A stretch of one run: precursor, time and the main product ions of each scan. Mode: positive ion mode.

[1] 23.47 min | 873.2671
Very strong, over 60%: m/z 813.5032
Strong, 25 to 60%: m/z 814.7745
Medium, 5 to 25%: m/z 243.1142,519.5303,537.3904,570.2395,645.5807,710.5722,757.9814,819.7068,843.8749,854.5238,855.7008,860.6004

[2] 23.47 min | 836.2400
Very strong, over 60%: m/z 652.6010
Strong, 25 to 60%: m/z 653.6050,776.5946
Medium, 5 to 25%: m/z 146.9819,149.0450,221.0845,223.0812,281.0511,283.0480,355.0705,356.0710,357.0680,358.0675,777.5955

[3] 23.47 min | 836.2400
Very strong, over 60%: m/z 776.5068
Strong, 25 to 60%: m/z 777.5048
Medium, 5 to 25%: m/z 354.9752,355.9826,356.9945,357.9846,359.0065
Weak, up to 5%: m/z 280.9938,282.9540,431.0894,505.0361,506.0396,652.6027,653.6057

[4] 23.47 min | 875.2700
Very strong, over 60%: m/z 595.4242,815.5207,835.7575
Strong, 25 to 60%: m/z 521.4795,777.6193,816.5020,836.8040
Medium, 5 to 25%: m/z 539.5261,593.4188,597.5440,639.5073,844.9584,856.6776,857.7917

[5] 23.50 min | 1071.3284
Very strong, over 60%: m/z 355.0244,370.9761,445.0078
Strong, 25 to 60%: m/z 324.9520,341.0840,342.0141,356.0447,357.0549,372.1318,373.0323,429.0215,431.0480,446.1418,447.1237

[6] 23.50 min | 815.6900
Very strong, over 60%: m/z 184.0097
Medium, 5 to 25%: m/z 185.0492,186.1200,797.6438,815.6805
Weak, up to 5%: m/z 691.5693,796.6960

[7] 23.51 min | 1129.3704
Very strong, over 60%: m/z 355.0599,429.1011,1039.1534
Strong, 25 to 60%: m/z 281.0795,356.1372,357.0522,429.9957,431.1049,503.0735,505.1322,1038.4586
Medium, 5 to 25%: m/z 266.9654,282.0183,504.1104

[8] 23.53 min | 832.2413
Very strong, over 60%: m/z 281.0513,355.0703
Strong, 25 to 60%: m/z 149.0450,221.0847,299.0620,341.0182
Medium, 5 to 25%: m/z 147.0658,225.0433,239.0949,266.9992,285.0096,359.0288,400.9851,415.0370

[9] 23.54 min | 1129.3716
Very strong, over 60%: m/z 355.1396,1038.2316
Strong, 25 to 60%: m/z 281.0595,356.1024,429.0691,430.1127,503.1136,1041.0000
Medium, 5 to 25%: m/z 341.0829,342.1030,504.1720,1037.2155,1070.7383,1111.0859

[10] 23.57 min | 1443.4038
Very strong, over 60%: m/z 1409.1094
Strong, 25 to 60%: m/z 1408.2667
Medium, 5 to 25%: m/z 326.8648,340.9981,342.0944,355.0525,355.9978,356.9801,428.9523,430.0601,503.1083,504.0950,504.9521,1412.1293

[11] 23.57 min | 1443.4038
Very strong, over 60%: m/z 1408.1714
Strong, 25 to 60%: m/z 355.0417
Medium, 5 to 25%: m/z 324.9454,340.9517,356.0582,429.0594,430.0638,503.0173,504.0645,1392.0165,1406.9801
Weak, up to 5%: m/z 341.9162,370.9519,815.2817

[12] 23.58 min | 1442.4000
Very strong, over 60%: m/z 1407.3093
Strong, 25 to 60%: m/z 355.0646,429.0501,503.0947
Medium, 5 to 25%: m/z 324.9954,340.9667,371.0916,415.0826,445.0534,577.0380,1354.0691,1391.0753,1405.9937,1406.5999

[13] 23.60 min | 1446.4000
Very strong, over 60%: m/z 1410.3981,1411.2975
Medium, 5 to 25%: m/z 340.9087,342.9554,355.0302,356.9573,371.7137,429.0053,429.9656,431.0698,445.0706,504.0804,506.9667,1394.0924

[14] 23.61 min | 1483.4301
Very strong, over 60%: m/z 1392.9640,1466.0752
Strong, 25 to 60%: m/z 1139.3467,1171.6829,1407.2042,1425.2642,1436.2047,1464.9348
Medium, 5 to 25%: m/z 367.9245,765.3979,777.6265

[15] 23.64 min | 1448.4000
Very strong, over 60%: m/z 92.9546,112.0284,439.4739,459.0435,468.5359,525.6275,649.3658,677.3929,743.4336,762.1633,957.6265,1194.4038,1203.4143,1298.3254

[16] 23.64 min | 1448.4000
Very strong, over 60%: m/z 1412.6328,1413.3367
Strong, 25 to 60%: m/z 356.1199
Medium, 5 to 25%: m/z 326.0006,328.0547,341.0741,342.9260,355.1908,358.0805,371.3358,505.0027,1116.0049,1411.3524

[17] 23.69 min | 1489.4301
Very strong, over 60%: m/z 1045.0886,1278.0146,1473.2533,1489.4491
Strong, 25 to 60%: m/z 1265.2104,1276.1700,1438.9727,1452.8754
Medium, 5 to 25%: m/z 983.8888,1174.1398,1177.1304,1267.2048,1436.5026,1442.6398

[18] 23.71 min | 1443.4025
Very strong, over 60%: m/z 1409.1914
Strong, 25 to 60%: m/z 340.9669,354.9363,429.0170,503.1428,1408.5105
Medium, 5 to 25%: m/z 325.9417,326.8243,355.9736,429.9671,445.1127,1393.0791,1400.2834,1407.1823

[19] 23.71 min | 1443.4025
Very strong, over 60%: m/z 1408.1298
Strong, 25 to 60%: m/z 355.0839,1407.3610
Medium, 5 to 25%: m/z 341.0452,356.1083,369.2623,429.0787,503.2211,504.0716,989.0038,1391.8352,1406.3936
Weak, up to 5%: m/z 997.1777,1355.9506

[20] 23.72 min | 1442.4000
Very strong, over 60%: m/z 429.0321,1407.2435
Strong, 25 to 60%: m/z 340.9777,355.0760,503.0670,1406.3690
Medium, 5 to 25%: m/z 324.9858,371.0697,415.1250,445.1014,950.5930,1110.7986,1336.0127,1354.5959

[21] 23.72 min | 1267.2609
Very strong, over 60%: m/z 1217.1532,1232.9169
Strong, 25 to 60%: m/z 773.0273,821.6945,842.0917,1054.1224,1055.1125,1143.0483,1143.8881,1180.6823,1194.1412,1206.8582,1249.7036,1253.2758

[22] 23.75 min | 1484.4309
Very strong, over 60%: m/z 1233.8403,1392.9867,1395.9890
Strong, 25 to 60%: m/z 1171.6306,1321.8876,1394.2657

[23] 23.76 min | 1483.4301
Very strong, over 60%: m/z 773.4705,839.4905,1242.8400,1394.0258
Strong, 25 to 60%: m/z 1144.7198,1246.6711,1300.8855,1308.8199,1392.9061,1398.9850,1439.8197,1464.8593,1466.4181,1474.3988

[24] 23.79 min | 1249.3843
Very strong, over 60%: m/z 820.3191,1161.9686,1165.7101,1187.0021
Strong, 25 to 60%: m/z 281.0230,355.1718,357.0702,429.0991,431.1256,807.3219,835.1200,1213.9794,1222.9775,1232.4918

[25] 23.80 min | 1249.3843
Very strong, over 60%: m/z 430.0286,1160.8136
Strong, 25 to 60%: m/z 280.8870,921.9820,1085.7959,1186.6797
Medium, 5 to 25%: m/z 601.3198,804.7807,834.9960,1086.7194,1175.0922,1202.4468,1203.6976,1217.5359

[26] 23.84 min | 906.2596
Very strong, over 60%: m/z 221.0849,281.0515,341.0184,355.0706
Strong, 25 to 60%: m/z 147.0659,149.0452,225.0434,299.0622,342.0185,356.0712,359.0288,429.0893
Medium, 5 to 25%: m/z 207.0327,266.9996

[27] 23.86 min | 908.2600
Very strong, over 60%: m/z 221.0849,281.0515,341.0186,355.0707
Strong, 25 to 60%: m/z 147.0660,149.0452,207.0329,225.0435,299.0623,342.0187,343.0164,356.0714,357.0685,359.0289

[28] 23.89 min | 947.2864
Very strong, over 60%: m/z 601.5497,911.8652
Strong, 25 to 60%: m/z 491.3470,529.4274,547.2811,794.6945,877.8798,928.7174
Medium, 5 to 25%: m/z 555.3304,577.6489,602.5431,631.5571,888.5593,929.5997

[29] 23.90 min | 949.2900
Very strong, over 60%: m/z 889.6603,913.7595,930.4951
Strong, 25 to 60%: m/z 374.3456,493.3179,533.3422,742.0509,813.5771,867.8484,907.6884,909.5522,921.8627,928.6524,932.5824

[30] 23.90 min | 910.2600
Very strong, over 60%: m/z 149.0450,221.0845,281.0513,341.0180,343.0154,355.0698,357.0683
Strong, 25 to 60%: m/z 147.0658,222.0846,223.0810,283.0484,342.0185,356.0712,361.0261

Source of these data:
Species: Homo sapiens
MS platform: LTQ Velos ETD
Material: blood plasma
Method: LC-MS/MS lipidomics, positive mode
Clinical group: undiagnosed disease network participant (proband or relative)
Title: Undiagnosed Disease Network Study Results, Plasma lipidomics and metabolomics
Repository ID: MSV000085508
